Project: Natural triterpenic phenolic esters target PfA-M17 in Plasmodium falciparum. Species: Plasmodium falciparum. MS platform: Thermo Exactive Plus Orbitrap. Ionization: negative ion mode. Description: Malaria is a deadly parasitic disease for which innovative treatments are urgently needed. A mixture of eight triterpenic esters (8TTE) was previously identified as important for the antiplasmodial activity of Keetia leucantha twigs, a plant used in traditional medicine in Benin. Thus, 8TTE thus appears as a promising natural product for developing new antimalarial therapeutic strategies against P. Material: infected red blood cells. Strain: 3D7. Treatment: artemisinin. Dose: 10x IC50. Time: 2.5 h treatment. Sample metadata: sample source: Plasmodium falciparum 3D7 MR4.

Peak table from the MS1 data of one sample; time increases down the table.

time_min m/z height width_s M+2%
16.05 329.243 6.7e5 13 -
16.05 375.249 4.3e5 8 -
16.06 399.321 9.1e5 11 2
16.07 339.300 3.9e5 10 -
16.12 273.181 8.4e5 8 -
16.14 290.196 4.0e5 17 -
16.20 432.258 6.8e5 6 3
16.23 319.211 1.3e6 5 -
16.25 286.238 3.7e6 10 1
16.26 456.295 5.6e5 7 4
16.26 296.185 4.6e5 10 -
16.26 388.269 4.4e5 10 -
16.29 387.285 9.3e5 12 2
16.30 533.415 5.5e5 10 5
16.30 390.248 4.8e5 8 -
16.31 261.133 1.9e6 6 -
16.33 282.147 1.6e6 12 31
16.35 476.369 1.4e6 9 4
16.35 448.290 7.2e5 5 -
16.36 287.196 1.9e6 12 -
16.36 270.170 4.9e5 7 19
16.40 385.270 9.0e5 6 -
16.41 515.405 6.4e5 7 5
16.43 270.243 1.4e6 8 -
16.44 268.227 2.6e6 7 1
16.44 299.233 4.6e5 20 -
16.49 296.222 3.8e5 9 -
16.50 397.306 2.0e6 10 3
16.52 259.165 9.5e5 12 -
16.53 258.170 3.1e6 7 4
16.53 314.196 1.4e6 8 -
16.53 420.259 1.1e6 7 4
16.53 295.142 3.7e5 13 -
16.54 459.306 2.4e6 7 3
16.54 472.301 4.3e5 7 20
16.56 440.311 3.9e5 8 -
16.57 266.175 5.7e5 8 -
16.58 447.306 3.7e5 6 -
16.60 570.446 4.4e5 9 6
16.61 296.186 1.3e6 8 -
16.63 279.207 4.6e5 8 -
16.64 634.318 7.1e5 8 5
16.65 547.430 2.3e6 9 5
16.65 393.287 5.5e5 13 25
16.66 343.259 9.4e5 10 -
16.66 272.186 7.3e5 12 -
16.66 302.195 5.3e5 13 -
16.66 513.425 4.1e5 7 -
16.67 357.311 3.0e6 14 2
16.67 264.243 8.7e5 11 -
16.67 658.571 6.1e5 7 11
16.67 528.436 5.7e5 7 -
16.68 545.415 5.8e5 7 -
16.69 289.164 5.4e5 16 -
16.71 395.290 8.5e5 12 -
16.76 344.243 6.8e5 14 -
16.76 258.133 5.0e5 9 -
16.77 345.238 1.2e6 16 -
16.77 321.193 4.4e5 10 36
16.78 285.217 5.5e5 13 -
16.79 332.260 3.8e5 8 -
16.81 559.394 5.9e5 10 7
16.82 586.477 7.2e5 13 8
16.82 533.415 4.0e5 9 6
16.85 601.513 1.4e6 6 8
16.88 459.378 1.7e6 7 4
16.88 544.431 4.6e5 7 5
16.91 314.196 1.7e6 9 -
16.91 314.269 7.1e5 8 -
16.95 529.420 2.0e6 8 5
16.95 330.227 4.0e5 8 -
16.96 515.404 5.1e5 9 6
16.98 387.285 9.3e5 7 19
16.98 413.337 4.4e5 16 -
16.99 316.211 1.5e6 11 -
16.99 264.136 7.7e5 9 35
16.99 401.337 5.1e5 17 -
17.00 252.196 7.0e5 8 -
17.00 499.410 2.7e6 9 5
17.00 429.368 2.1e6 17 -
17.00 343.259 8.7e5 12 -
17.01 513.389 2.7e6 8 -
17.02 443.347 1.1e6 10 -
17.04 345.274 5.4e5 17 -
17.05 261.133 2.4e6 7 -
17.05 285.253 9.7e5 14 -
17.05 332.260 9.6e5 16 -
17.05 531.399 5.2e5 9 -
17.10 318.191 4.2e5 10 -
17.15 284.186 2.7e6 6 -
17.15 497.394 6.6e5 7 -
17.16 483.415 1.0e6 7 5
17.16 355.295 7.1e5 10 -
17.16 300.217 5.3e5 16 -
17.19 445.697 7.2e5 6 -
17.19 302.159 6.5e5 8 -
17.21 256.154 1.3e6 9 -
17.21 284.258 1.0e6 8 -
17.21 351.264 6.8e5 10 -
17.23 258.134 4.0e6 6 1
17.23 359.254 2.8e6 12 2
17.24 299.233 4.7e5 14 -
17.26 258.170 8.8e5 8 -
17.30 332.207 2.8e6 6 -
17.30 355.259 8.9e5 10 -
17.30 368.183 8.6e5 6 35
17.34 397.305 4.0e6 9 2
17.34 278.175 3.3e6 6 -
17.34 338.196 1.2e6 7 -
17.34 271.238 7.3e5 13 -
17.34 337.285 4.8e5 10 -
17.35 545.342 1.2e6 6 5
17.36 491.311 8.0e5 6 5
17.37 425.300 4.2e5 8 -
17.37 512.368 4.2e5 8 -
17.39 353.279 2.7e6 7 -
17.39 353.047 2.2e6 5 4
17.39 425.264 1.8e6 5 3
17.39 552.436 1.6e6 6 5
17.39 441.295 1.2e6 9 -
17.39 459.306 9.3e5 7 4
17.39 566.415 3.9e5 6 -
17.41 399.321 3.4e6 11 3
17.41 339.300 1.1e6 11 -
17.43 427.316 6.6e5 5 25
17.43 428.311 6.1e5 9 -
17.44 422.301 1.1e6 5 -
17.44 296.185 1.1e6 7 -
17.44 457.290 7.7e5 5 -
17.44 375.277 4.7e5 12 -
17.46 274.201 3.7e6 12 -
17.46 282.170 4.4e5 7 -
17.47 356.206 5.2e5 7 -
17.47 302.232 4.8e5 8 -
17.47 332.260 2.0e6 6 3
17.47 485.430 7.9e5 5 -
17.47 480.415 6.2e5 5 -
17.47 433.355 4.2e5 5 28
17.48 499.410 3.6e6 5 5
17.48 316.211 2.6e6 8 -
17.48 429.368 9.6e5 5 -
17.48 266.211 7.6e5 6 -
17.48 250.180 7.4e5 6 -
17.48 457.399 6.2e5 7 -
17.48 331.264 4.6e5 6 72
17.48 264.136 3.9e5 8 -
17.49 260.149 1.6e6 5 -
17.49 262.165 6.7e5 8 -
17.52 624.530 5.8e5 5 -
17.52 497.394 3.9e5 7 17
17.53 276.028 7.5e5 2 -
17.54 566.451 9.5e5 8 -
17.54 541.347 6.0e5 6 -
17.55 436.317 2.9e6 8 4
17.55 441.332 2.3e6 7 -
17.55 282.243 1.4e6 7 -
17.55 526.384 6.3e5 10 -
17.55 434.301 4.9e5 7 -
17.55 512.368 4.2e5 11 -
17.55 559.358 3.9e5 10 -
17.56 316.175 1.1e6 7 -
17.56 372.901 7.4e5 127 -
17.56 502.177 5.1e5 4 41
17.56 523.337 4.4e5 8 -
17.56 485.321 4.2e5 8 -
17.57 350.919 2.9e6 68 -
17.57 308.147 1.8e6 6 -
17.57 332.168 1.5e6 6 -
17.57 262.120 7.2e5 6 39
17.57 331.172 6.9e5 6 -
17.57 287.165 6.9e5 6 18
17.57 564.436 5.2e5 7 -
17.57 466.327 5.1e5 5 -
17.58 473.321 3.6e6 8 -
17.58 288.162 3.3e6 5 3
17.58 284.186 3.3e6 6 -
17.58 292.175 3.1e6 7 -
17.58 385.269 3.0e6 7 -
17.58 510.389 2.9e6 7 6
17.58 459.306 2.5e6 6 3
17.58 314.196 2.2e6 10 -
17.58 439.280 2.1e6 6 -
17.58 475.277 1.7e6 5 -
17.58 424.089 1.1e6 7 -
17.58 400.232 8.7e5 7 -
17.58 525.352 8.5e5 7 -
17.58 483.305 8.3e5 6 -
17.58 278.115 8.3e5 6 33
17.58 452.312 8.1e5 5 28
17.58 302.160 7.3e5 7 -
17.58 386.253 7.3e5 7 -
17.58 402.248 6.5e5 7 -
17.58 511.337 6.3e5 6 -
17.58 413.353 6.1e5 6 -
17.58 454.326 5.6e5 8 -
17.58 304.175 4.9e5 16 -
17.58 540.363 4.6e5 8 -
17.59 527.404 4.0e6 5 5
17.59 543.399 7.1e5 6 -
17.59 471.342 6.9e5 7 -
17.60 453.312 3.8e5 5 -
17.62 457.327 1.9e6 8 -
17.62 522.353 5.8e5 7 -
17.62 425.301 3.8e5 10 -
17.63 286.165 9.7e5 13 -
17.63 467.311 3.8e5 10 -
17.63 439.316 3.5e6 6 3
17.63 515.332 4.1e5 15 -
17.64 310.237 4.4e5 7 -
17.65 306.191 2.1e6 16 -
17.65 258.170 8.8e5 12 -
17.65 423.285 6.6e5 6 -
17.66 471.306 2.9e6 11 -
17.66 545.415 6.2e5 5 -
17.67 300.217 1.1e6 8 -
17.67 296.258 5.2e5 6 -
17.67 395.290 4.6e5 17 -
17.68 507.342 1.9e6 6 5
17.68 280.131 4.3e5 5 -
17.68 294.243 3.9e5 7 -
17.70 353.280 2.4e6 6 -
17.70 262.180 5.0e5 10 -
17.71 368.243 6.0e5 9 -
17.72 253.155 7.9e5 6 -
17.72 358.259 6.4e5 7 -
17.72 469.363 5.2e5 9 -
17.72 460.290 4.9e5 6 -
17.72 501.316 4.3e5 7 -
17.72 626.436 4.1e5 5 -
17.73 332.170 1.5e6 6 -
17.73 537.352 8.8e5 6 -
17.73 446.238 4.7e5 7 -
17.74 308.126 3.1e6 7 32
17.74 264.160 9.4e5 7 -
17.74 485.285 5.1e5 8 -
17.75 502.348 6.4e5 6 -
17.75 324.180 5.8e5 7 -
17.76 432.259 8.5e5 7 -
17.76 271.154 7.7e5 9 -
17.76 444.295 4.8e5 6 -
17.77 339.300 5.0e5 12 -
17.79 400.232 1.2e6 6 -
17.79 515.295 6.4e5 5 -
17.80 356.243 1.2e6 6 -
17.80 408.274 8.1e5 6 -
17.80 340.248 6.7e5 6 -
17.81 282.206 1.5e6 9 -
17.81 374.253 4.3e5 7 -
17.82 411.321 6.8e5 6 -
17.83 360.238 1.3e6 6 -
17.84 268.154 9.9e5 7 -
17.85 282.243 1.4e6 6 -
17.85 283.238 4.6e5 10 -
17.87 573.410 1.7e6 6 -
17.87 284.186 1.6e6 6 -
17.88 533.415 1.9e6 5 5
17.89 601.514 1.1e6 4 -
17.89 547.431 9.1e5 5 -
17.89 362.270 8.1e5 6 12
17.89 320.206 6.5e5 9 -
17.89 406.277 6.5e5 6 -
17.89 581.451 6.2e5 8 -
17.89 545.415 5.9e5 6 -
17.89 530.404 5.4e5 4 -
17.89 459.379 5.0e5 8 -
17.90 353.279 2.0e6 7 -
17.90 270.206 1.5e6 9 -
17.90 301.212 1.2e6 9 -
17.90 483.305 6.6e5 6 -
17.90 530.423 6.5e5 12 -
17.90 384.238 4.6e5 7 -
17.90 327.264 4.5e5 7 -
17.90 558.446 4.0e5 10 -
17.91 557.414 2.7e6 6 -
17.91 289.164 1.6e6 7 22
17.92 270.134 1.5e6 6 -
17.92 344.206 1.0e6 7 -
17.92 599.462 4.8e5 8 -
17.92 544.430 4.1e5 5 -
17.93 585.518 1.8e6 4 -
17.93 545.451 5.4e5 5 -
17.93 292.131 4.1e5 6 -
17.94 514.409 2.2e6 6 -
17.94 529.420 1.9e6 12 -
17.94 526.457 9.1e5 5 -
17.94 583.467 8.3e5 6 -
17.94 302.260 5.9e5 2 -
17.94 496.399 4.8e5 4 -
17.94 509.430 4.7e5 8 -
17.94 571.466 4.1e5 6 -
17.94 510.425 4.0e5 5 -
17.94 584.460 3.9e5 4 -
17.95 511.409 2.7e6 6 -
17.95 260.149 2.4e6 6 -
17.95 531.435 2.2e6 6 -
17.95 514.456 2.1e6 5 -
17.95 568.503 1.9e6 6 -
17.95 653.556 1.3e6 5 -
17.95 389.286 9.5e5 6 -
17.95 330.191 9.2e5 11 -
17.95 320.235 8.5e5 4 39
17.95 555.435 8.4e5 5 -
17.95 584.498 8.4e5 9 -
17.95 458.347 8.4e5 6 -
17.95 344.243 8.1e5 7 -
17.95 304.175 8.1e5 6 -
17.95 326.232 7.0e5 7 -
17.95 582.482 5.9e5 5 -
17.95 543.399 4.3e5 9 -
17.95 585.482 4.2e5 5 -
17.95 481.399 3.9e5 6 -
17.95 421.342 3.9e5 4 -
17.95 614.472 3.7e5 10 -
17.96 443.383 4.3e6 6 5
17.96 527.404 3.6e6 6 6
17.96 542.451 3.3e6 5 5
17.96 385.306 2.8e6 11 -
17.96 543.435 2.6e6 5 -
17.96 289.211 2.4e6 7 -
17.96 390.282 2.0e6 6 -
17.96 366.261 1.4e6 7 -
17.96 344.279 1.1e6 7 -
17.96 528.436 9.6e5 5 -
17.96 460.363 9.6e5 7 -
17.96 591.506 9.0e5 5 -
17.96 499.410 9.0e5 8 -
17.96 610.550 7.1e5 6 -
17.96 302.159 6.4e5 7 -
17.96 285.252 6.4e5 4 -
17.96 252.196 6.0e5 5 -
17.96 380.246 5.9e5 6 -
17.96 482.203 4.8e5 7 -
17.96 587.461 4.8e5 7 -
17.96 516.424 4.8e5 7 -
17.96 314.269 4.3e5 12 -
17.96 555.472 3.9e5 7 -
17.96 515.441 3.8e5 9 -
17.97 343.259 3.9e6 19 -
17.97 285.257 1.2e6 3 -
17.97 499.446 8.3e5 6 -
17.97 456.295 5.4e5 4 -
17.97 501.316 5.2e5 7 -
17.97 457.363 4.9e5 7 -
17.97 444.367 4.8e5 7 -
17.97 524.404 4.8e5 7 -
17.97 499.337 4.4e5 6 -
17.97 278.152 4.3e5 5 -
17.97 515.331 4.3e5 5 -
17.97 495.415 3.7e5 13 -
17.98 317.207 4.1e6 6 6
17.98 257.186 2.2e6 7 -
17.98 508.410 1.8e6 6 -
17.98 485.357 1.3e6 4 -
17.98 553.456 3.6e6 5 6
17.98 511.373 7.3e5 4 -
17.98 447.296 4.5e5 5 -
17.98 500.332 4.4e5 7 -
17.98 455.347 3.8e5 6 -
17.99 485.321 4.0e6 6 -
17.99 318.191 1.3e6 8 -
17.99 466.327 1.1e6 5 -
17.99 541.383 1.0e6 5 -
17.99 458.274 3.9e5 5 -
17.99 371.290 3.8e5 32 -
18.00 471.342 3.9e6 4 -
18.00 328.211 3.4e6 6 -
18.00 485.285 2.5e6 6 -
18.00 282.171 1.8e6 6 -
18.00 522.352 1.1e6 5 -
18.00 356.243 1.1e6 6 -
18.00 489.316 6.6e5 8 -
18.00 515.295 6.2e5 9 -
18.00 295.201 4.9e5 11 -
18.00 442.279 4.8e5 4 -
18.00 458.311 4.4e5 5 -
18.00 523.373 4.2e5 6 -
18.00 567.399 4.2e5 4 -
18.00 487.337 4.0e5 7 -
18.01 541.347 2.8e6 6 -
18.01 255.123 2.8e6 4 -
18.01 511.337 1.9e6 5 -
18.01 274.165 1.6e6 8 -
18.01 264.136 1.4e6 6 35
18.01 457.327 1.3e6 5 -
18.01 527.368 6.9e5 6 -
18.01 597.410 6.3e5 5 -
18.01 254.175 6.2e5 15 -
18.01 387.285 5.4e5 5 -
18.01 388.269 5.0e5 7 -
18.01 291.179 3.8e5 11 -
18.02 487.300 5.3e5 8 -
18.02 331.222 4.6e5 22 -
18.02 275.186 4.5e5 7 -
18.03 565.456 2.6e6 10 -
18.03 300.217 7.3e5 11 -
18.03 452.311 5.8e5 6 -
18.05 368.243 5.9e5 7 -
18.06 301.175 5.0e5 6 -
18.06 316.168 4.1e5 6 -
18.07 492.415 5.0e5 5 -
